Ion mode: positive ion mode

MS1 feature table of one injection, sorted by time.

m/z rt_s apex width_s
608.568 922 4.4e1 2
540.514 922 4.2e1 9
800.475 922 3.2e1 6
690.648 922 2.1e1 3
569.547 922 2.0e1 7
492.421 922 2.0e1 5
144.984 922 5.9e1 20
568.535 922 4.2e1 4
146.982 922 3.0e1 9
584.554 922 2.6e1 5
547.472 922 2.1e1 5
594.553 923 4.8e1 3
554.524 923 4.3e1 11
610.572 923 4.2e1 5
583.549 923 2.2e1 7
668.563 923 1.6e1 4
145.960 923 4.4e1 4
563.495 923 4.1e1 8
165.992 923 3.5e1 20
577.503 923 3.1e1 4
686.593 923 2.6e1 7
480.419 923 2.3e1 5
484.448 923 2.3e1 5
645.568 923 2.2e1 7
715.141 923 2.1e1 6
115.969 924 5.0e1 11
142.992 924 4.1e1 6
512.482 924 3.9e1 9
628.541 924 2.8e1 3
602.523 924 4.4e1 6
506.428 924 2.7e1 8
337.252 924 2.3e1 4
678.631 924 2.0e1 8
541.162 925 2.5e1 9
597.579 925 2.5e1 6
665.648 925 1.7e1 4
470.448 925 1.7e1 5
102.133 925 1.4e1 9
550.502 925 6.5e1 3
595.553 925 3.5e1 5
551.496 925 3.4e1 9
579.534 925 3.3e1 6
586.485 925 2.8e1 9
113.967 925 2.4e1 7
521.450 925 2.3e1 5
642.522 925 2.2e1 3
698.603 925 1.6e1 10
578.524 926 6.1e1 15
383.259 926 5.5e1 8
775.406 926 3.4e1 5
575.500 926 2.7e1 3
927.155 926 2.5e1 5
558.463 926 2.3e1 5
513.489 926 1.7e1 5
140.996 926 7.8e1 12
548.475 926 5.0e1 5
650.607 926 4.5e1 7
646.570 926 4.4e1 7
565.515 926 3.7e1 4
496.446 926 3.7e1 6
688.631 926 2.9e1 4
633.569 926 2.2e1 7
273.163 926 1.7e1 3
587.503 926 1.6e1 5
673.589 926 1.4e1 4
650.593 927 4.1e1 7
101.513 927 3.3e1 9
639.633 927 1.8e1 4
606.554 927 5.7e1 8
534.473 927 4.9e1 8
568.536 927 4.6e1 3
158.967 927 2.7e1 3
183.961 927 1.6e1 7
182.964 928 6.1e1 3
604.534 928 5.1e1 6
579.524 928 3.5e1 7
482.441 928 2.9e1 6
651.622 928 2.2e1 6
504.421 928 1.9e1 6
704.655 928 1.8e1 5
584.456 928 1.5e1 5
243.879 928 6.9e1 29
524.489 928 6.0e1 6
595.558 928 3.0e1 5
677.616 928 2.6e1 5
113.520 928 1.4e1 12
634.584 929 4.9e1 5
465.236 929 2.1e1 7
698.608 929 1.9e1 9
612.487 929 1.9e1 5
703.661 929 1.6e1 4
635.597 929 2.9e1 6
146.985 929 2.4e1 5
564.508 930 6.9e1 15
423.288 930 6.4e1 5
602.521 930 4.9e1 5
560.473 930 4.1e1 5
605.548 930 3.6e1 9
577.511 930 3.5e1 5
537.491 930 3.5e1 3
572.472 930 2.9e1 6
494.780 930 1.7e1 9
514.511 930 1.6e1 4
627.527 930 1.4e1 5
618.556 931 5.6e1 15
223.985 931 5.4e1 25
546.450 931 4.3e1 4
630.563 931 4.2e1 5
101.513 931 3.2e1 16
553.515 931 3.2e1 6
413.248 931 2.7e1 8
545.427 931 1.9e1 4
778.475 931 1.5e1 5
590.523 931 6.3e1 12
610.575 931 5.1e1 8
505.224 931 3.9e1 3
660.579 931 3.4e1 4
549.491 931 3.1e1 3
690.633 931 3.0e1 3
617.533 931 2.1e1 9
510.463 932 4.9e1 4
664.619 932 4.1e1 9
616.537 932 4.0e1 12
532.449 932 3.1e1 3
528.515 932 2.6e1 11
317.268 932 2.5e1 5
674.606 932 4.9e1 4
141.958 932 4.5e1 4
623.585 932 4.3e1 4
494.431 932 2.9e1 5
284.898 932 2.7e1 7
468.421 932 2.2e1 7
514.501 932 2.1e1 4
534.463 933 5.6e1 5
520.455 933 3.8e1 6
313.266 933 3.1e1 6
651.599 933 2.5e1 3
963.497 933 1.9e1 6
682.589 933 1.9e1 4
167.984 933 1.7e1 9
636.600 933 5.3e1 9
526.507 933 5.1e1 6
593.541 933 4.5e1 7
115.971 933 3.5e1 11
563.503 933 3.1e1 6
541.506 933 2.3e1 3
542.526 933 1.9e1 3
158.964 933 1.9e1 11
659.572 933 1.7e1 4
496.452 934 3.8e1 4
555.524 934 2.7e1 4
547.477 934 1.7e1 8
145.956 934 4.8e1 14
652.609 934 4.0e1 4
223.983 934 3.8e1 7
138.981 934 1.8e1 8
454.414 934 1.4e1 5
568.536 935 5.4e1 4
646.578 935 5.0e1 14
633.365 935 3.0e1 5
628.531 935 3.0e1 5
563.493 935 2.7e1 6
102.131 935 2.0e1 5
600.371 935 7.6e1 5
594.552 935 7.0e1 3
567.533 935 3.1e1 8
638.624 935 3.0e1 3
505.227 935 2.7e1 3
696.594 935 2.0e1 7
241.886 935 1.5e1 4
599.371 936 6.4e1 5
141.964 936 6.0e1 3
662.609 936 4.9e1 7
338.325 936 4.7e1 5
383.250 936 4.1e1 5
589.514 936 3.8e1 8
607.548 936 3.7e1 3
644.569 936 3.4e1 8
559.467 936 1.6e1 5
617.383 936 7.8e1 7
601.381 936 3.9e1 5
660.601 936 3.6e1 5
611.584 936 3.0e1 4
672.593 936 2.4e1 4
615.366 936 2.3e1 3
619.382 936 1.8e1 5
504.425 936 1.7e1 4
616.527 937 5.2e1 4
507.243 937 4.9e1 8
510.470 937 4.9e1 7
621.566 937 3.2e1 14
146.984 937 3.0e1 11
101.013 937 2.6e1 9
649.365 937 2.3e1 3
100.963 937 1.6e1 4
524.483 937 5.9e1 6
546.466 937 4.5e1 3
496.457 937 3.2e1 5
686.615 937 2.9e1 3
689.612 937 2.6e1 8
